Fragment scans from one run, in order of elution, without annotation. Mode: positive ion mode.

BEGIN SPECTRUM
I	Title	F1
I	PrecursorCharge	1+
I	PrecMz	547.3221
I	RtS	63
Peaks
	359.1294[138]
	417.1964[505]
	427.2549[165]
	449.1221[266]
	459.1646[191]
	471.2374[138]
	487.1994[245]
	489.3414[162]
	501.4214[160]
	511.3140[208]
	512.2908[350]
	528.6395[179]
	529.4222[999]
	530.2884[738]
END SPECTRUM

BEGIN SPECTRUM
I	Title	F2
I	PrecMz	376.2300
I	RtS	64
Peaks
	97.0463[116]
	99.0111[338]
	113.0186[71]
	115.0882[55]
	157.0869[442]
	169.1300[75]
	299.0982[72]
	313.2263[52]
	316.2499[57]
	331.2646[67]
	340.2258[64]
	341.1595[378]
	358.4084[192]
	359.1641[999]
END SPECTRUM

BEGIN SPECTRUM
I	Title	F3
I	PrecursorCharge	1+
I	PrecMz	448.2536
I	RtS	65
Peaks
	97.0492[125]
	99.0194[206]
	113.0900[102]
	115.0858[186]
	123.0413[143]
	157.0117[152]
	169.0507[265]
	318.1622[378]
	371.2754[163]
	385.2690[117]
	397.2300[99]
	413.1728[309]
	430.3308[229]
	431.2708[999]
END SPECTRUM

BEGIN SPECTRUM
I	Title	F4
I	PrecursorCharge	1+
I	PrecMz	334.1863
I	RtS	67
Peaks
	97.1208[330]
	101.0452[302]
	109.0923[158]
	111.0978[163]
	113.1292[236]
	115.1020[238]
	149.0213[168]
	157.1516[208]
	167.1443[161]
	169.0569[199]
	171.1789[219]
	299.2090[174]
	316.3218[485]
	317.1917[999]
END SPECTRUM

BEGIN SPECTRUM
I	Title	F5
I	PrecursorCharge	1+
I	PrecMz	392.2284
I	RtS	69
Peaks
	97.1288[143]
	99.0612[215]
	111.0891[81]
	115.0973[102]
	125.0683[72]
	127.0963[74]
	157.1413[228]
	262.2365[99]
	329.2885[121]
	332.2987[105]
	341.1182[91]
	357.2897[242]
	374.1686[527]
	375.2131[999]
END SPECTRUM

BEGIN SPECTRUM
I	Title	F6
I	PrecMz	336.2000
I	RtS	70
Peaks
	97.1103[53]
	101.0530[45]
	115.1097[79]
	123.1214[73]
	141.1518[52]
	164.1054[60]
	222.2378[47]
	248.2166[57]
	276.2057[79]
	300.2827[72]
	301.1758[67]
	318.2263[500]
	319.1507[212]
	336.2014[999]
END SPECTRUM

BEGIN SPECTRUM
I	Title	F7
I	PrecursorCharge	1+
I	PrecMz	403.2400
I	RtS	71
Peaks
	271.1561[144]
	283.2381[184]
	305.0932[91]
	315.1910[88]
	326.1762[138]
	329.2520[235]
	343.2297[182]
	345.1220[228]
	357.2111[211]
	367.2025[148]
	368.2751[250]
	375.3314[83]
	385.1922[947]
	386.2382[999]
END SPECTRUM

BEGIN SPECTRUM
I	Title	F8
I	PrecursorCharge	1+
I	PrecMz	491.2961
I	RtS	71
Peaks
	111.1432[84]
	113.0438[131]
	115.0375[118]
	123.0133[128]
	157.0096[127]
	248.1808[114]
	362.2776[351]
	415.3470[82]
	416.9460[82]
	432.2559[271]
	457.1972[297]
	474.5215[543]
	475.3379[515]
	491.2999[999]
END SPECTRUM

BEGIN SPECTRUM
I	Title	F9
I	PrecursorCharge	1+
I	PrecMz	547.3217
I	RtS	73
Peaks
	341.3354[135]
	343.2677[168]
	357.2464[125]
	417.2509[688]
	427.2479[180]
	449.1161[180]
	459.1032[248]
	487.2952[282]
	489.3511[151]
	503.2378[139]
	512.3011[293]
	529.3021[999]
	530.2641[840]
	538.6407[129]
END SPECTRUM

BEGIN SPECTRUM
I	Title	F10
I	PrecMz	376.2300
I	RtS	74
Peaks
	97.1034[95]
	99.0763[349]
	111.0941[60]
	113.0586[124]
	123.0612[57]
	141.0974[70]
	157.0772[510]
	169.0742[99]
	299.2588[56]
	301.0367[74]
	331.3238[61]
	341.1655[325]
	358.3148[208]
	359.2081[999]
END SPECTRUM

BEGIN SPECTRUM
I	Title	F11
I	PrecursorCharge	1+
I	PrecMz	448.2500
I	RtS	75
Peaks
	97.0600[164]
	99.1086[145]
	109.0363[129]
	113.0757[159]
	115.1034[196]
	123.0009[197]
	157.1092[162]
	169.0838[376]
	318.2378[281]
	371.1065[146]
	413.1500[366]
	430.2808[261]
	431.1806[999]
	448.2474[412]
END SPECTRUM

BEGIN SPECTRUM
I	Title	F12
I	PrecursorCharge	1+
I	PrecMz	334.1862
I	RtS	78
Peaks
	96.9932[329]
	99.1139[123]
	101.1316[316]
	109.0542[142]
	113.0757[179]
	115.0328[202]
	149.0692[118]
	157.1157[293]
	167.1201[150]
	169.0748[173]
	171.1906[254]
	299.1183[169]
	316.1866[558]
	317.1625[999]
END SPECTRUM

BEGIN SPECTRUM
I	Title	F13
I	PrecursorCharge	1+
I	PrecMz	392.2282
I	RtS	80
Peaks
	97.1183[195]
	99.0838[220]
	111.1180[100]
	113.0594[259]
	115.0541[119]
	141.1120[92]
	149.0507[86]
	157.1039[217]
	171.1481[113]
	329.1837[93]
	356.2637[105]
	357.2349[274]
	374.2408[441]
	375.1823[999]
END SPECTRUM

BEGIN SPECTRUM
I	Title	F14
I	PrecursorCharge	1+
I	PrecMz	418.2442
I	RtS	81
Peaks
	171.1940[86]
	249.1823[93]
	275.1518[109]
	331.3079[120]
	341.2017[89]
	356.2856[90]
	359.1817[310]
	361.2121[155]
	373.3825[126]
	374.2389[124]
	383.3360[113]
	384.3473[113]
	401.2973[999]
	402.3450[694]
END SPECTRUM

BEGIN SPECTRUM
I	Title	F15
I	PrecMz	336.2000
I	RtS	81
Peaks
	96.0874[296]
	101.0588[533]
	109.9923[278]
	115.0752[532]
	123.0803[603]
	124.9703[301]
	137.1017[321]
	138.0925[329]
	188.1047[326]
	208.1119[285]
	222.1478[677]
	257.0263[307]
	318.2070[999]
	318.2411[696]
END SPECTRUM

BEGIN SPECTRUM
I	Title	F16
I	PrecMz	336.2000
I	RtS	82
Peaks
	85.1029[59]
	101.1373[111]
	111.1335[100]
	114.9470[86]
	123.0236[115]
	164.1029[56]
	173.1234[66]
	222.1554[64]
	276.2314[162]
	278.2529[81]
	294.2388[71]
	301.1778[94]
	318.2303[999]
	319.1752[364]
END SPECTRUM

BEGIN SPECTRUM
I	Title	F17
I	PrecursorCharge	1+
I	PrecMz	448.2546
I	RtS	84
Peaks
	97.0009[126]
	99.0224[146]
	109.0276[109]
	113.0431[114]
	115.0178[165]
	123.0834[98]
	157.0476[159]
	169.0416[239]
	318.1634[283]
	371.1174[153]
	385.2572[93]
	413.1185[303]
	430.4004[225]
	431.1936[999]
END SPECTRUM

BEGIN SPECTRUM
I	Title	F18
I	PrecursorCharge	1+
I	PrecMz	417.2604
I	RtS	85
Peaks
	97.1204[72]
	99.0914[77]
	111.0601[53]
	113.1532[103]
	123.1040[143]
	157.1331[77]
	169.0943[61]
	288.2513[51]
	341.1344[127]
	355.2765[68]
	373.2715[54]
	383.2941[256]
	400.2049[169]
	401.2072[999]
END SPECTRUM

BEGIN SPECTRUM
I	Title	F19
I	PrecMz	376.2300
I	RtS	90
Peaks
	97.0725[82]
	99.0648[419]
	113.0848[122]
	115.1215[71]
	123.0776[93]
	141.1720[69]
	157.1029[639]
	169.0811[121]
	299.1233[86]
	316.2483[62]
	341.2623[360]
	358.2301[233]
	359.1305[999]
	376.2245[323]
END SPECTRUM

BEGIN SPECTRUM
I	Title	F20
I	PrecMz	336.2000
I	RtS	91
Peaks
	101.1190[128]
	111.1311[77]
	115.0890[105]
	123.1556[117]
	159.0914[57]
	222.2557[92]
	276.3472[123]
	278.2006[129]
	285.1591[59]
	290.3031[71]
	300.2531[85]
	301.1602[68]
	318.2313[999]
	319.2401[500]
END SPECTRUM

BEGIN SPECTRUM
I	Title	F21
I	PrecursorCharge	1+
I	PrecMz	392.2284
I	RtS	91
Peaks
	97.0951[174]
	99.1033[231]
	113.0777[229]
	115.1461[107]
	123.1473[101]
	127.0002[95]
	149.0781[106]
	157.0529[225]
	262.2265[144]
	329.2613[112]
	356.6502[112]
	357.2916[316]
	374.3316[518]
	375.2126[999]
END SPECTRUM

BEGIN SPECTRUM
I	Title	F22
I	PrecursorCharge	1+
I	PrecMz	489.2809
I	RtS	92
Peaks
	357.0664[145]
	358.1113[101]
	359.1751[194]
	401.2400[139]
	413.1825[107]
	429.1442[195]
	431.3110[218]
	445.2740[137]
	453.2485[165]
	454.2208[218]
	471.2428[751]
	472.2317[934]
	480.8133[999]
	483.6671[134]
END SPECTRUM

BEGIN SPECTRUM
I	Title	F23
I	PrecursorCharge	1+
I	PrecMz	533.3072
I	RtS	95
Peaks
	113.0593[86]
	123.0800[69]
	133.0860[112]
	288.9097[298]
	300.9089[124]
	304.9026[95]
	317.9128[109]
	322.9161[105]
	347.9213[252]
	415.8568[161]
	431.8553[92]
	473.8795[75]
	474.8719[999]
	492.8836[194]
END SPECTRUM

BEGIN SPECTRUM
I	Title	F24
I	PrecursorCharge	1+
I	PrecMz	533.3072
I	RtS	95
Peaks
	327.2163[127]
	343.2259[126]
	403.2517[472]
	413.1943[143]
	435.0807[107]
	445.3203[119]
	457.2420[110]
	459.1788[121]
	473.3176[413]
	475.2084[299]
	498.2817[352]
	515.2634[890]
	516.3245[514]
	524.8765[999]
END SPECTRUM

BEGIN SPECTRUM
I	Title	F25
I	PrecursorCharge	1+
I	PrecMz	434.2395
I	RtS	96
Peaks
	97.0452[82]
	99.0007[125]
	112.9826[95]
	123.0758[84]
	141.0818[84]
	156.9414[153]
	169.1138[89]
	171.0487[97]
	304.2384[110]
	374.3376[93]
	399.2343[259]
	415.3483[84]
	416.2946[263]
	417.2323[999]
END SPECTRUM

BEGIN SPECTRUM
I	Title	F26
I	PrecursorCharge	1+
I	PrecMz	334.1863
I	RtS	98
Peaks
	97.1313[275]
	99.1142[182]
	101.0730[451]
	109.0436[176]
	122.9919[197]
	149.1699[331]
	157.0879[265]
	167.1427[188]
	169.0902[259]
	171.2139[395]
	298.1360[170]
	299.1587[245]
	316.2810[638]
	317.1665[999]
END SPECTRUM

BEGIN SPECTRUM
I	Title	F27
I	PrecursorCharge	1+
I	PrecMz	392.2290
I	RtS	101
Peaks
	97.0855[229]
	99.0306[401]
	101.1032[112]
	111.1244[149]
	113.1128[352]
	115.0923[161]
	123.1371[104]
	149.0980[111]
	157.0224[353]
	169.1638[112]
	332.2532[130]
	357.2255[448]
	374.3106[820]
	375.1820[999]
END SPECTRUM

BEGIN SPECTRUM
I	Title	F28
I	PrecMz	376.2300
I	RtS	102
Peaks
	97.0694[96]
	99.0142[265]
	113.0273[112]
	115.1390[60]
	141.1122[48]
	157.0663[437]
	169.1324[68]
	171.1455[46]
	246.2193[66]
	299.2177[58]
	316.3107[59]
	331.2112[47]
	341.2297[293]
	359.0146[999]
END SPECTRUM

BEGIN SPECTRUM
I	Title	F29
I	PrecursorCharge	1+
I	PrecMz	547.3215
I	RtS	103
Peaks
	343.2198[71]
	417.2079[317]
	449.1069[89]
	459.2398[109]
	487.3284[105]
	489.3052[131]
	501.4070[68]
	503.3113[89]
	511.3147[68]
	512.3712[214]
	528.7392[75]
	529.3809[515]
	530.3116[442]
	547.3187[999]
END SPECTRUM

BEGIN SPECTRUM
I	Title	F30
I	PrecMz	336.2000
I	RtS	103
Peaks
	97.0645[485]
	99.0441[486]
	114.0084[413]
	131.0706[999]
	138.0923[562]
	162.1254[426]
	168.9174[391]
	204.1370[486]
	232.1389[468]
	260.1119[494]
	318.1659[676]
	318.2069[976]
END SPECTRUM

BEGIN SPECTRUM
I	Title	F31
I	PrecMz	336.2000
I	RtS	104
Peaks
	97.0780[59]
	101.0667[49]
	115.0838[92]
	123.1205[53]
	131.0854[41]
	206.1556[34]
	222.1437[44]
	276.1760[93]
	278.1992[51]
	290.1872[44]
	301.1225[84]
	318.2222[448]
	319.1707[196]
	336.1974[999]
END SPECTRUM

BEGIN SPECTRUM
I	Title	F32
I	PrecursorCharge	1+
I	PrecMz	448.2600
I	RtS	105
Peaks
	97.1354[147]
	99.0117[168]
	109.1350[103]
	113.0884[122]
	115.1319[129]
	123.0361[152]
	157.1197[176]
	169.1348[274]
	318.2473[411]
	371.2917[104]
	388.2974[95]
	413.0866[362]
	430.3816[278]
	431.2091[999]
END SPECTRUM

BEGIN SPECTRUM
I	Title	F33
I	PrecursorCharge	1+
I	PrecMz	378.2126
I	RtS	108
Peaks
	95.1190[282]
	97.0470[491]
	99.0515[692]
	101.1084[391]
	111.0132[326]
	113.0112[488]
	115.0619[530]
	123.1300[391]
	137.0756[189]
	141.1082[371]
	157.0913[498]
	343.1702[194]
	360.1525[847]
	361.2535[999]
END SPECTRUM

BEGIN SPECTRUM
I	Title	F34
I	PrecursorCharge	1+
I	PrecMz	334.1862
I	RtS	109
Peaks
	97.1061[163]
	99.0359[167]
	101.0195[294]
	109.1308[164]
	111.1291[119]
	113.1203[146]
	157.0671[124]
	167.1413[111]
	169.0768[221]
	171.0749[305]
	274.1275[83]
	299.1697[115]
	316.1778[400]
	317.2358[999]
END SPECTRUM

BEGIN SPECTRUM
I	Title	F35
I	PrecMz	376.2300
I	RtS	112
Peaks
	97.0806[99]
	99.0738[323]
	112.9940[71]
	115.0826[97]
	123.0445[54]
	141.0458[66]
	157.0223[399]
	169.1095[97]
	299.2463[67]
	325.2287[55]
	341.2455[329]
	358.2848[214]
	359.1416[999]
	376.2325[256]
END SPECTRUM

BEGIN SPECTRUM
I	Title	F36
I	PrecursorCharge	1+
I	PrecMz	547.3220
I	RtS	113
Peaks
	357.2373[115]
	373.0289[91]
	417.1518[502]
	449.1124[94]
	459.3741[171]
	471.3134[201]
	485.3413[106]
	487.2776[358]
	489.1482[188]
	501.2625[108]
	503.4008[152]
	512.3544[293]
	529.3052[999]
	530.2558[742]
END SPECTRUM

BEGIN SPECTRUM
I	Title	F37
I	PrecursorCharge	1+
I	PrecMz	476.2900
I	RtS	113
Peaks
	99.0745[40]
	111.0218[45]
	113.0750[70]
	123.0602[82]
	141.0002[47]
	157.1201[76]
	215.1395[62]
	346.2013[128]
	399.3174[117]
	416.2428[61]
	431.1168[40]
	441.2353[185]
	458.1462[183]
	459.2231[999]
END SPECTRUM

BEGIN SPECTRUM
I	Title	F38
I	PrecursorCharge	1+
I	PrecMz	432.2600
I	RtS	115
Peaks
	97.0952[32]
	99.0792[60]
	113.0378[42]
	127.1345[31]
	157.0843[38]
	171.1008[40]
	302.1869[41]
	355.1474[43]
	357.1492[32]
	369.2693[38]
	381.1451[38]
	387.2257[49]
	397.2550[101]
	415.1424[999]
END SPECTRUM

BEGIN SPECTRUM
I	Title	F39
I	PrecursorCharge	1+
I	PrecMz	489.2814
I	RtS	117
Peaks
	122.9504[94]
	357.2726[145]
	359.3451[188]
	401.2895[175]
	415.2427[135]
	427.4128[94]
	429.3685[151]
	431.2928[141]
	443.3314[175]
	444.8605[135]
	454.3234[225]
	471.2264[999]
	472.2998[866]
	480.8920[855]
END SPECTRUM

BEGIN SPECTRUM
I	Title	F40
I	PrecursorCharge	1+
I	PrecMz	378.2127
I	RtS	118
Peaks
	96.9493[313]
	101.1355[199]
	111.1051[383]
	112.9835[374]
	115.1075[524]
	123.1182[468]
	141.0825[235]
	155.1568[236]
	157.0485[550]
	248.1271[630]
	311.2803[176]
	343.3197[229]
	360.2696[999]
	361.2022[910]
END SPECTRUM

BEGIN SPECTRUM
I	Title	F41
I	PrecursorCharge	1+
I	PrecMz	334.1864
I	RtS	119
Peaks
	97.0339[299]
	101.0871[484]
	113.1495[299]
	115.0627[349]
	141.1545[91]
	149.1888[78]
	157.1172[213]
	167.0945[250]
	169.1374[449]
	257.1410[83]
	276.1717[76]
	299.2104[98]
	316.1934[457]
	317.1814[999]
END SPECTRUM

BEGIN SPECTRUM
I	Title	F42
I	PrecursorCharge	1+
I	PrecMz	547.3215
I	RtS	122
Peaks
	343.2076[132]
	359.4035[163]
	415.2444[134]
	417.2444[630]
	449.2630[193]
	459.2487[182]
	471.3440[136]
	473.2982[203]
	487.2425[418]
	489.2613[181]
	501.4347[139]
	512.4291[358]
	529.2408[999]
	530.3526[958]
END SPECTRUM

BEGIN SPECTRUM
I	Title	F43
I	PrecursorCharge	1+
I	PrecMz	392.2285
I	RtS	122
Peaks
	97.0588[188]
	99.0268[236]
	101.1341[121]
	113.1003[260]
	115.1026[155]
	123.1062[106]
	157.1242[291]
	262.1814[108]
	329.2908[119]
	332.3226[102]
	341.2428[93]
	357.1440[288]
	374.3489[604]
	375.2490[999]
END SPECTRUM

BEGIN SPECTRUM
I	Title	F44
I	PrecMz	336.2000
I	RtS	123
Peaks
	97.1350[183]
	99.0968[111]
	123.1396[150]
	180.0852[66]
	222.2657[170]
	248.2688[116]
	274.2372[87]
	276.2553[96]
	278.2688[166]
	290.2929[124]
	300.3750[76]
	301.1908[138]
	318.2454[999]
	319.1667[563]
END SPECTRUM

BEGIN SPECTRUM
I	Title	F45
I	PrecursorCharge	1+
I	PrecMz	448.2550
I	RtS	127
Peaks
	97.0204[178]
	99.0356[189]
	111.0257[136]
	113.0404[132]
	115.0524[176]
	123.0887[173]
	157.0820[173]
	169.1617[326]
	187.1286[126]
	204.1557[137]
	318.1935[426]
	371.1126[146]
	413.1236[347]
	431.2617[999]
END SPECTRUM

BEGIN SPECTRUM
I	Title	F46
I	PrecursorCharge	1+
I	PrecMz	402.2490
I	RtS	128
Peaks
	123.1387[71]
	171.1451[65]
	211.1154[77]
	255.2317[107]
	271.2343[79]
	283.3042[166]
	326.2296[162]
	329.0578[220]
	343.1735[143]
	357.3315[129]
	367.2887[79]
	368.2992[101]
	385.1584[999]
	386.2057[618]
END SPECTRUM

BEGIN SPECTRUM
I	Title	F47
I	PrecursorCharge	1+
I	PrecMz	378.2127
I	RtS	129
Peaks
	99.0567[564]
	101.0806[412]
	111.0782[480]
	113.1044[501]
	115.0135[444]
	123.1659[425]
	137.1431[195]
	141.0780[326]
	142.0225[195]
	157.0261[430]
	248.2210[427]
	318.2448[240]
	360.3406[999]
	361.2289[905]
END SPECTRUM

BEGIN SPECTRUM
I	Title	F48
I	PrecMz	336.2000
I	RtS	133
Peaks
	101.1001[84]
	111.1268[79]
	113.0780[101]
	115.1041[127]
	123.0623[120]
	222.1794[121]
	248.2513[79]
	276.1613[130]
	278.2769[145]
	291.0928[110]
	300.2446[193]
	301.2089[68]
	318.1933[999]
	319.1132[394]
END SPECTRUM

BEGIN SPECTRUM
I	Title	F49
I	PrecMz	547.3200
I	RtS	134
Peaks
	319.2494[56]
	357.2467[77]
	417.3409[236]
	427.1558[75]
	449.1250[61]
	459.3489[99]
	470.1768[61]
	487.3902[115]
	489.2380[179]
	503.2254[77]
	511.1665[95]
	512.2861[169]
	529.2916[999]
	530.2728[730]
END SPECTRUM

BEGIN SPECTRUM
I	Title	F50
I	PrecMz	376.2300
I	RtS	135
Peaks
	99.0455[360]
	111.1350[53]
	113.0885[105]
	115.1413[80]
	123.0907[71]
	125.1250[52]
	157.0146[466]
	169.1751[76]
	299.1402[68]
	313.2520[83]
	331.2632[82]
	341.1645[407]
	358.1462[216]
	359.1495[999]
END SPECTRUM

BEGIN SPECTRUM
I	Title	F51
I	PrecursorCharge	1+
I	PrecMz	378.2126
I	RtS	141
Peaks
	99.0434[627]
	101.1374[214]
	111.1164[278]
	113.0977[445]
	115.0846[454]
	123.1376[158]
	141.1323[274]
	155.1303[152]
	157.1117[444]
	248.1520[304]
	318.2488[130]
	343.3126[160]
	360.3130[999]
	361.2677[881]
END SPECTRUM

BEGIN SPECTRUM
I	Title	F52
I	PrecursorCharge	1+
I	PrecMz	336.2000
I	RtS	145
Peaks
	97.0739[105]
	111.0863[54]
	115.1253[90]
	123.0422[146]
	131.1086[72]
	222.1839[68]
	274.1664[55]
	276.0617[58]
	278.2834[68]
	290.1828[74]
	300.2033[82]
	301.1727[101]
	318.2148[999]
	319.1506[253]
END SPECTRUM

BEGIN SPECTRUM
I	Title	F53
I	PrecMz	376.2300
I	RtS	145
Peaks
	97.0522[121]
	99.0728[328]
	111.0737[69]
	113.0580[105]
	115.0743[74]
	123.0615[65]
	157.0812[520]
	169.1710[96]
	299.1959[74]
	331.3598[57]
	341.1939[330]
	357.1601[56]
	358.4380[328]
	359.2120[999]
END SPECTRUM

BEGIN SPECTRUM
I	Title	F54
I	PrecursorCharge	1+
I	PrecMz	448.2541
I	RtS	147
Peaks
	99.0743[177]
	109.0609[115]
	111.0380[121]
	113.0868[127]
	114.9565[187]
	123.0188[187]
	141.0714[152]
	157.0271[167]
	169.0431[372]
	318.1689[473]
	371.1064[128]
	413.2328[271]
	430.4058[503]
	431.1938[999]
END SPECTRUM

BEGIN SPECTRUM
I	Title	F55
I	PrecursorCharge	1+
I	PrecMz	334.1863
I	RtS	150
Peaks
	97.1123[225]
	99.0753[140]
	101.0111[222]
	111.1209[125]
	113.0378[170]
	115.1079[196]
	149.0728[233]
	157.1272[134]
	169.1007[217]
	171.2202[186]
	267.0842[81]
	316.2902[443]
	317.1049[597]
	334.1815[999]
END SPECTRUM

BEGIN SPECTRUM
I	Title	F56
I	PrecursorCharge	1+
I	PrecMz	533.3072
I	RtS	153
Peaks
	255.1594[152]
	343.1472[242]
	403.1717[719]
	419.0956[201]
	433.2569[211]
	445.3145[324]
	459.3000[174]
	473.1484[783]
	475.2445[237]
	489.2917[209]
	498.3323[250]
	515.2742[999]
	516.3262[558]
	524.8057[630]
END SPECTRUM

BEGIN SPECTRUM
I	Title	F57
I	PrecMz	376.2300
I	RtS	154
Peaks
	99.0767[329]
	109.1468[59]
	111.1102[75]
	113.1265[94]
	125.1308[66]
	157.0625[433]
	169.1228[103]
	289.2534[67]
	299.2034[71]
	316.2564[79]
	317.1534[101]
	341.2543[300]
	358.1586[214]
	359.1703[999]
END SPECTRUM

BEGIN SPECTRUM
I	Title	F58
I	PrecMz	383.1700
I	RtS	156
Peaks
	123.0195[466]
	137.0280[508]
	164.1060[200]
	179.0865[218]
	181.1797[235]
	195.1799[256]
	251.1783[297]
	253.1761[973]
	295.1848[723]
	301.2259[303]
	309.2328[301]
	323.1696[557]
	347.2892[210]
	365.1971[999]
END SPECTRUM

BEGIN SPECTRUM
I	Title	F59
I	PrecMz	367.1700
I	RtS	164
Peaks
	123.0418[170]
	137.0576[61]
	193.0837[56]
	203.0296[30]
	207.1000[36]
	209.0786[38]
	223.0945[35]
	237.1104[119]
	253.1048[56]
	265.1414[66]
	279.1576[35]
	285.0708[31]
	307.1524[66]
	367.1740[999]
END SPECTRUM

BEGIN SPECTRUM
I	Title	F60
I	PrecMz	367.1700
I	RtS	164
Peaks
	123.0111[132]
	137.0099[99]
	193.0808[85]
	207.0839[77]
	237.1005[355]
	253.1150[98]
	265.1919[119]
	279.1211[152]
	285.0293[130]
	293.1020[115]
	307.1076[336]
	309.0718[90]
	349.2354[274]
	367.1718[999]
END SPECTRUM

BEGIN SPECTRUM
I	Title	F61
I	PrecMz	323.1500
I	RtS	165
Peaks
	123.0574[215]
	137.0581[161]
	175.1858[96]
	193.1248[384]
	209.0927[426]
	223.1027[258]
	235.1558[330]
	249.0632[133]
	263.1184[988]
	265.1297[250]
	277.2038[158]
	279.0704[110]
	287.2388[111]
	305.2172[999]
END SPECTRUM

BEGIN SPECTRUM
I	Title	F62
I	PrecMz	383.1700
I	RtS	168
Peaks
	123.0263[408]
	137.0408[547]
	179.0725[221]
	237.0975[221]
	239.0216[174]
	251.0869[248]
	253.0396[738]
	295.1154[480]
	301.1407[254]
	309.1127[263]
	323.1531[384]
	325.1909[229]
	337.1457[200]
	365.2340[999]
END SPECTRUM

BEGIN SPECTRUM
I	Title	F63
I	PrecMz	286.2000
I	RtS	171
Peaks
	85.0345[196]
	124.1169[35]
	125.0752[47]
	143.1658[28]
	177.0910[33]
	204.1978[173]
	227.1149[999]
	228.1876[54]
	240.1887[41]
	244.2411[50]
	251.1489[45]
	255.1993[25]
	268.1623[205]
	269.1139[445]
END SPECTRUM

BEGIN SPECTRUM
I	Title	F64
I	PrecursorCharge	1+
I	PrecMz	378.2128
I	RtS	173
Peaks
	97.0678[420]
	99.0747[653]
	113.0688[401]
	115.1320[425]
	131.1226[153]
	141.1117[263]
	157.1472[409]
	171.0296[175]
	248.2177[259]
	290.3550[159]
	332.1222[149]
	343.2205[387]
	360.1719[611]
	361.2379[999]
END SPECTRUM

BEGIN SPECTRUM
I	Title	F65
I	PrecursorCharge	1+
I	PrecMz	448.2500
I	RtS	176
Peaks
	97.1165[110]
	99.0688[132]
	113.1030[143]
	115.0559[176]
	123.0669[147]
	141.0591[127]
	157.0389[121]
	169.1241[280]
	318.2807[327]
	371.2085[165]
	412.3062[110]
	413.2225[276]
	430.4681[376]
	431.2159[999]
END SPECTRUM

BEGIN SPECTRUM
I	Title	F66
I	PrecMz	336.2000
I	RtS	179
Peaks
	101.1273[165]
	113.0295[77]
	115.0635[90]
	131.1589[75]
	222.1990[139]
	248.2576[134]
	276.2228[127]
	277.1506[142]
	290.0755[158]
	292.2524[83]
	300.2780[135]
	301.2507[92]
	318.1852[999]
	319.2321[648]
END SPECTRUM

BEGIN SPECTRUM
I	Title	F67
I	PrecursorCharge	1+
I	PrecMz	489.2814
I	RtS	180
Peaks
	255.1421[125]
	283.0605[126]
	359.2363[147]
	375.2957[108]
	401.2554[169]
	429.0934[224]
	431.3532[141]
	445.2483[120]
	453.1470[251]
	454.2723[141]
	470.3428[134]
	471.3145[999]
	472.2259[718]
	480.6958[543]
END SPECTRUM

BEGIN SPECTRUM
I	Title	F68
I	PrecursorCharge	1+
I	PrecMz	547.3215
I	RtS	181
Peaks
	343.2417[78]
	417.3201[243]
	427.2980[70]
	449.2362[90]
	459.3384[94]
	484.3404[65]
	487.2384[224]
	489.3547[123]
	503.4727[76]
	511.3325[90]
	512.2659[169]
	529.2773[999]
	530.2860[704]
	538.4991[69]
END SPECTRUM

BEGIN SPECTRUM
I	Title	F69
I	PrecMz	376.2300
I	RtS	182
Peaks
	97.0652[83]
	99.0321[292]
	111.0897[54]
	113.0625[101]
	123.0794[46]
	141.0115[48]
	157.0662[445]
	169.0843[80]
	299.1530[54]
	316.2033[53]
	331.2302[47]
	341.1337[427]
	358.2617[163]
	359.1871[999]
END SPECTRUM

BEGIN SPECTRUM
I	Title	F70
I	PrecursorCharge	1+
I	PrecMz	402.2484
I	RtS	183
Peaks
	255.1168[79]
	263.2928[79]
	271.1217[80]
	273.1308[120]
	305.2147[97]
	329.1759[227]
	343.1679[161]
	357.3001[131]
	359.2194[111]
	367.2285[170]
	368.2686[175]
	375.2870[100]
	385.1351[999]
	386.1997[648]
END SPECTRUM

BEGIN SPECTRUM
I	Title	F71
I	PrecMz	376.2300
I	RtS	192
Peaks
	97.0617[81]
	99.0493[324]
	109.1067[62]
	111.0327[56]
	113.0151[107]
	115.0718[63]
	123.1116[62]
	157.0394[401]
	169.1170[56]
	299.0841[81]
	341.1672[349]
	358.1781[195]
	359.1825[999]
	376.2254[347]
END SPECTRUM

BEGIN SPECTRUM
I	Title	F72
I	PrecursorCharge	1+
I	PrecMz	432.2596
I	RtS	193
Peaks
	97.1240[32]
	99.0525[34]
	111.0799[39]
	113.0472[54]
	123.0984[44]
	157.1201[42]
	302.1386[48]
	355.2891[45]
	369.1995[36]
	381.3539[44]
	387.1309[29]
	397.1944[146]
	414.2239[116]
	415.2061[999]
END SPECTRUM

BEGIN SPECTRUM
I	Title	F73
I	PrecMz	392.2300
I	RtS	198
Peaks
	97.0972[147]
	98.9903[178]
	113.0283[206]
	115.1492[87]
	123.0784[108]
	157.0233[221]
	169.1834[93]
	171.1615[90]
	329.2683[119]
	332.1553[88]
	357.1736[274]
	373.4066[123]
	374.3053[633]
	375.1991[999]
END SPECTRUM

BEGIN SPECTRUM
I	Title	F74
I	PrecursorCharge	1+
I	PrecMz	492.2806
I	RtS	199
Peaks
	113.0444[276]
	123.0507[240]
	125.1472[147]
	157.0461[249]
	169.1379[116]
	362.1354[516]
	404.2947[140]
	432.1593[422]
	447.3921[139]
	456.3064[117]
	457.3661[419]
	473.1579[129]
	474.3458[885]
	475.2330[999]
END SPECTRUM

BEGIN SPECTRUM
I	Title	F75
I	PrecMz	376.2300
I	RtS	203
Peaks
	97.1009[110]
	99.0754[290]
	111.1502[73]
	113.0796[72]
	115.0815[54]
	123.0794[80]
	157.0539[482]
	169.1659[81]
	171.0783[60]
	299.1708[88]
	331.3537[60]
	341.2163[271]
	358.1627[207]
	359.1753[999]
END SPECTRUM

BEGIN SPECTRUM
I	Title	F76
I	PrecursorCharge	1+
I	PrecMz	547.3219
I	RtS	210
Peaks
	357.3317[105]
	415.2841[111]
	417.3492[397]
	449.1975[101]
	459.2629[215]
	473.3684[139]
	487.3976[292]
	489.3713[166]
	511.2684[144]
	512.2862[274]
	528.5269[221]
	529.3293[999]
	530.3762[647]
	538.6777[118]
END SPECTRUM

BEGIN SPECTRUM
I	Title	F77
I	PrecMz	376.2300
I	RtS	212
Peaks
	97.0615[106]
	99.1384[382]
	113.0079[125]
	115.0914[61]
	123.1100[81]
	157.0312[444]
	169.0652[90]
	246.2119[58]
	299.1178[90]
	331.1786[68]
	341.1180[410]
	358.4240[270]
	359.1355[999]
	376.2297[384]
END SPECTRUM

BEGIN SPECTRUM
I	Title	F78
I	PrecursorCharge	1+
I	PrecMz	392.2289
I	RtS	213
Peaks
	97.0456[209]
	99.0808[302]
	113.0594[224]
	115.0337[185]
	149.0660[118]
	157.0537[265]
	171.1200[138]
	329.0775[164]
	341.2114[126]
	356.4137[157]
	357.2938[348]
	373.4046[140]
	374.3662[819]
	375.2097[999]
END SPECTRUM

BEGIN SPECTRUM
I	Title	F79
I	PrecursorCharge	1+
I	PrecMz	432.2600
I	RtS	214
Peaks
	99.0943[42]
	113.0694[47]
	123.0626[34]
	157.1258[31]
	169.0925[34]
	171.1007[35]
	302.3278[43]
	355.3279[49]
	369.1820[44]
	381.2973[38]
	387.2235[96]
	397.2387[104]
	414.3608[113]
	415.2560[999]
END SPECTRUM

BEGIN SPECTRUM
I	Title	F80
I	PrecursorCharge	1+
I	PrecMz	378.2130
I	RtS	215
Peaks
	99.0522[786]
	111.1165[138]
	113.0594[229]
	115.1167[389]
	123.0801[198]
	141.0986[309]
	157.0946[581]
	159.1007[189]
	248.1267[346]
	318.2209[234]
	334.3208[126]
	342.9644[278]
	360.2309[907]
	361.2365[999]
END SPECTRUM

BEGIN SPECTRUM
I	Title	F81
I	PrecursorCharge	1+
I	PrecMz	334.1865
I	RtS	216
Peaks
	97.0653[274]
	99.1088[200]
	101.1041[264]
	109.1178[186]
	111.1038[176]
	113.1358[246]
	115.0404[225]
	149.0637[132]
	157.1036[133]
	169.1866[202]
	171.1285[208]
	299.2022[196]
	316.2830[403]
	317.1952[999]
END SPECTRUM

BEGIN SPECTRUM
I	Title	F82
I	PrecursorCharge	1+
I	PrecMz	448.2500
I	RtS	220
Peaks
	99.0938[167]
	109.0420[123]
	113.0981[158]
	115.0519[161]
	123.1433[110]
	141.1624[112]
	157.0811[136]
	169.0769[260]
	204.1578[109]
	318.1686[332]
	371.1939[116]
	413.1882[332]
	430.3097[404]
	431.1963[999]
END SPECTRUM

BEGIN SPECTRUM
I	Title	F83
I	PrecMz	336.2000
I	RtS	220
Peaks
	123.1020[104]
	150.1087[55]
	181.0991[71]
	189.2057[53]
	206.2411[82]
	222.1713[92]
	262.2441[88]
	276.2535[140]
	278.2409[161]
	290.2093[54]
	300.3072[113]
	301.1928[74]
	318.1903[999]
	319.1248[481]
END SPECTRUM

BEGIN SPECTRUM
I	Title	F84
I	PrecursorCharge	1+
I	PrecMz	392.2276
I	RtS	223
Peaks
	97.0908[167]
	99.1318[245]
	111.1003[85]
	113.0882[221]
	115.0271[145]
	149.0272[91]
	157.1168[292]
	329.1293[143]
	341.2267[86]
	356.3271[102]
	357.2001[333]
	373.2037[146]
	374.2808[667]
	375.2599[999]
END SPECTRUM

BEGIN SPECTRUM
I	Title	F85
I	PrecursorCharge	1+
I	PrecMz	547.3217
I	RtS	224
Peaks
	373.2480[125]
	374.2758[130]
	417.3299[398]
	449.2291[127]
	459.3659[195]
	470.2654[133]
	487.1834[317]
	489.3193[128]
	503.3380[150]
	511.4572[155]
	512.3083[364]
	528.5994[135]
	529.3641[999]
	530.2901[731]
END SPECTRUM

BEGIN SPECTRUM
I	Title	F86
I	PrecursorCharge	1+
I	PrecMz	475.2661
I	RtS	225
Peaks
	285.1345[104]
	345.0561[198]
	351.2723[123]
	387.2432[142]
	415.3792[202]
	417.4397[132]
	419.2915[194]
	429.2994[125]
	431.1835[127]
	439.2750[176]
	440.3224[257]
	456.5104[98]
	457.3327[999]
	458.3579[662]
END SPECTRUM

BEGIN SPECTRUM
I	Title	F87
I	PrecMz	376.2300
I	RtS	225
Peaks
	99.0593[332]
	101.0490[57]
	113.1373[84]
	115.0797[58]
	123.1595[77]
	141.0715[69]
	157.0353[511]
	169.0601[82]
	171.1395[56]
	299.2312[80]
	331.3001[68]
	341.1989[385]
	358.0855[228]
	359.1507[999]
END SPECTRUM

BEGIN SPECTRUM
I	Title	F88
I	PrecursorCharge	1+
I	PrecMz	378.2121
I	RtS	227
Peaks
	97.0853[324]
	99.0415[525]
	101.1410[269]
	111.1274[235]
	113.0731[333]
	115.0394[692]
	123.0939[324]
	141.1676[335]
	157.0986[475]
	231.1287[226]
	248.1783[374]
	343.1382[239]
	360.2336[590]
	361.1483[999]
END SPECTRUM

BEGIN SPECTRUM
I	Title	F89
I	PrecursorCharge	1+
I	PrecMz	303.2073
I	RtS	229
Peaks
	96.0806[27]
	154.1227[727]
	245.1649[425]
	303.2071[999]
END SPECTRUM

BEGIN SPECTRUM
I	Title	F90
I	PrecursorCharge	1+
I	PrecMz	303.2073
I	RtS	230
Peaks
	154.1119[236]
	233.1444[53]
	245.1559[999]
	245.8331[25]
	285.1928[48]
	286.1397[24]
END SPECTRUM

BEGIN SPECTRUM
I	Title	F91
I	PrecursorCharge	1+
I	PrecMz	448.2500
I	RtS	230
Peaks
	97.0590[187]
	99.0786[186]
	109.0926[147]
	113.1175[166]
	115.0660[154]
	123.0287[214]
	157.0813[139]
	169.1352[290]
	204.0969[130]
	318.2311[384]
	371.2004[139]
	413.2095[344]
	430.4450[516]
	431.2232[999]
END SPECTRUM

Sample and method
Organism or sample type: Homo sapiens
MS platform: LTQ Velos ETD
Study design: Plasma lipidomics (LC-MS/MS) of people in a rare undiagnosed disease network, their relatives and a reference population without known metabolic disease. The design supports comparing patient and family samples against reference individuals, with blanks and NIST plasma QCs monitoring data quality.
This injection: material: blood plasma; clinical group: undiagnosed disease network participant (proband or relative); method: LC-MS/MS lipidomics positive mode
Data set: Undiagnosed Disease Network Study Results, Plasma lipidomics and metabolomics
